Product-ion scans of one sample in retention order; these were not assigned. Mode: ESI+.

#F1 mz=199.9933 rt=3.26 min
strong (>30%): 110.9529 116.9503 120.9497 122.9484 156.9624 158.9635 174.9727 180.9480
medium (5-30%): 104.9583 128.0587 131.9741 138.9595 157.9588 175.9680

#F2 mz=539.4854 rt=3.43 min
strong (>30%): 164.9155 194.9103 223.0725 283.8337 339.9844 362.2737 368.9636 386.4766 424.4834 442.4882 451.5103 451.9793 498.4929 510.3028

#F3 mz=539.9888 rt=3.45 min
strong (>30%): 451.4846 489.4816 498.4933 498.5639 498.9955 507.4971
medium (5-30%): 135.0165 386.9836 442.4788 460.9950 461.9827 480.4781 498.4395 499.1107

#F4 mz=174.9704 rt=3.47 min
strong (>30%): 87.9379 115.9709 120.9553 124.9833 138.9505 140.9453 152.9511 156.9629
medium (5-30%): 115.9923 116.9288 138.9979 145.1420 150.9539

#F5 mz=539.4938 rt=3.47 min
strong (>30%): 95.0104 150.9686 218.0798 334.8876 339.9733 376.9785 386.4776 395.9899 404.4933 424.4844 442.4922 446.8531 452.0030 480.4789

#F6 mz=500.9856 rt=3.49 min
strong (>30%): 212.1076 306.8741 348.1584 356.2114 368.1592 369.1746 391.2830 422.4888 423.1764 432.8364 443.0285 451.1932 469.3101 475.8305

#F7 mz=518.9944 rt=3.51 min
strong (>30%): 404.4945 424.4767 433.4827 442.4852 442.9825 480.4814 498.4948 498.9889 507.4954 508.4880
medium (5-30%): 460.4996 461.5082 467.8151 480.7406

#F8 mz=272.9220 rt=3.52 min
strong (>30%): 112.0901 119.0824 158.9310 165.9396 186.9162 189.1241 193.8947 210.9407 213.9436 227.9174 230.9836 234.9493 239.0725 268.1358

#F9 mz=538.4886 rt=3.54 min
strong (>30%): 386.4720 395.4854 424.4841 442.4868 472.8134 498.4796
medium (5-30%): 223.0666 316.1126 362.9180 377.4658 386.9602 420.8253 425.4764 451.9841

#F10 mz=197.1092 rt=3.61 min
strong (>30%): 106.9970 116.9267 120.9559 134.9402 138.9519 138.9670 144.9214 154.9564 156.9587 157.9739 168.9244 174.9718 176.9834 192.9811

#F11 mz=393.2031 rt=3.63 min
strong (>30%): 149.0233
medium (5-30%): 102.0566 123.0637 167.0386 265.9791 269.0032 272.8823 274.8421 285.1731 303.1822 307.2296 308.8645 327.1490 336.9194

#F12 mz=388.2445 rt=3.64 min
strong (>30%): 149.0212 247.0187
medium (5-30%): 101.9521 121.0297 133.9841 215.1270 283.0963 325.2474 329.1573 335.2264 337.9102 340.8693 346.8966 359.8681

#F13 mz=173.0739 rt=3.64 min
strong (>30%): 92.9036 105.0236 116.9319 117.0623 121.0889 125.0566 133.0693 138.9501 138.9697 152.9470 156.9638 156.9947 157.9638 169.0563

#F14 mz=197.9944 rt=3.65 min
strong (>30%): 106.9896 131.9557 138.9623 138.9838 139.1105 141.0067 150.9564 156.9633 158.9650 174.9742 175.9680 176.9754 177.9936 180.9158

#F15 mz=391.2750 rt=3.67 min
strong (>30%): 110.0595 148.8412 149.0212 150.0235 174.9217 256.9040 268.9184 324.3578 332.8691 334.3924
medium (5-30%): 166.1267 167.0335 291.1703 389.2263

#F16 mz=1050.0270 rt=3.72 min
strong (>30%): 129.0522
medium (5-30%): 45.0504 63.0482 127.0319 195.0797 205.1361 339.7383 715.2291 819.8670 860.5377 872.5546 888.6671 952.5078 1006.9586

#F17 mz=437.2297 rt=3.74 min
strong (>30%): 120.0834 137.0988 174.0641 258.9560 278.0818 290.9630 313.1924 322.1818 329.0127 329.8942 338.6861 341.8362 374.8326 395.8351

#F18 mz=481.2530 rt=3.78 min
strong (>30%): 140.0769 144.0122 164.0755 181.0630 203.1170 223.1020 226.1537 243.1207 270.9948 313.8303 376.8855 387.8960 408.7975 469.2793

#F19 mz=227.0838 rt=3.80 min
strong (>30%): 101.9500 106.0418 116.9524 119.9578 120.9544 135.0997 138.9633 148.9553 156.9729 157.9463 174.9847 182.0849 184.9689
medium (5-30%): 139.9639

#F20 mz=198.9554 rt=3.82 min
strong (>30%): 106.9918 120.9545 122.9459 134.9424 138.9040 140.9615 152.9529 156.9716 156.9906 160.0041 166.9383 174.9743 176.9841 182.9508

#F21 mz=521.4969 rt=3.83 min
strong (>30%): 166.0882 390.1144 395.4841 424.4769 432.5133 442.4874 442.9865 443.4910 451.4883 460.4909 489.4905 498.4921 499.0004 507.4890

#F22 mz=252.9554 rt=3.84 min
strong (>30%): 116.9310 123.0814 130.0150 134.9425 177.1317 183.9097 198.9249 199.9273 215.9511 216.9335 216.9819 218.9419 234.9441 250.9414

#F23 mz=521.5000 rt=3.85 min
strong (>30%): 387.9787 421.3439 424.4703 427.9679 444.4850 451.4858 480.4874 498.4859 507.4926
medium (5-30%): 395.4874 424.9924 451.9949 501.5103 516.5037

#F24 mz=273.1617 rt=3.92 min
strong (>30%): 185.1212 192.9285 197.0083 198.9292 200.1141 201.9417 210.9141 213.0535 273.1657
medium (5-30%): 128.9166 167.0721 173.1176 184.1097 186.9025

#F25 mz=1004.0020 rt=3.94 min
strong (>30%): 943.9908
medium (5-30%): 456.3997 563.7584 707.8285 802.6620 879.7366 918.9078 940.3538 944.9941 945.0900 945.9774 946.0508 990.0034 1000.9679

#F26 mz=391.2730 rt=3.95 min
strong (>30%): 149.0225 329.0347
medium (5-30%): 150.0261 244.8620 252.9096 277.9327 281.9088 287.0383 298.0096 315.8542 343.1958 352.9095 354.8902 389.2500

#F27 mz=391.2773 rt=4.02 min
strong (>30%): 93.0745 100.9917 137.0314 149.0226 171.0991 354.9014
medium (5-30%): 70.0920 107.9689 192.9755 205.1447 208.8675 296.1980 304.8549 318.9285

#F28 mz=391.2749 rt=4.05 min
strong (>30%): 149.0224 155.1968 338.8732
medium (5-30%): 158.9761 166.8946 194.0581 202.9867 278.8659 285.8693 288.0643 328.8722 329.8855 369.3924 372.8664

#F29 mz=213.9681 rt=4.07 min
strong (>30%): 104.9562 116.9288 122.9665 124.9676 140.9712 168.9942 169.1857 174.9766 195.9258
medium (5-30%): 106.9599 107.0835 126.9310 170.0878 188.1344

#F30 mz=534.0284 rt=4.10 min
strong (>30%): 95.0104 400.7730 428.8082 433.4973 434.8095 440.0588 443.4973 450.3309 455.0060 469.2495 483.0035 504.1390 507.9964 532.3055

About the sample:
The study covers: Acropora, Porites
Instrument: maXis
Transect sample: C
Method: maXis qTOF positive mode
Material: coral or algae tissue disc
Setting: Malden island
Extract: 70% methanol
Study: Southern Line Islands Coral Interactions metabolome
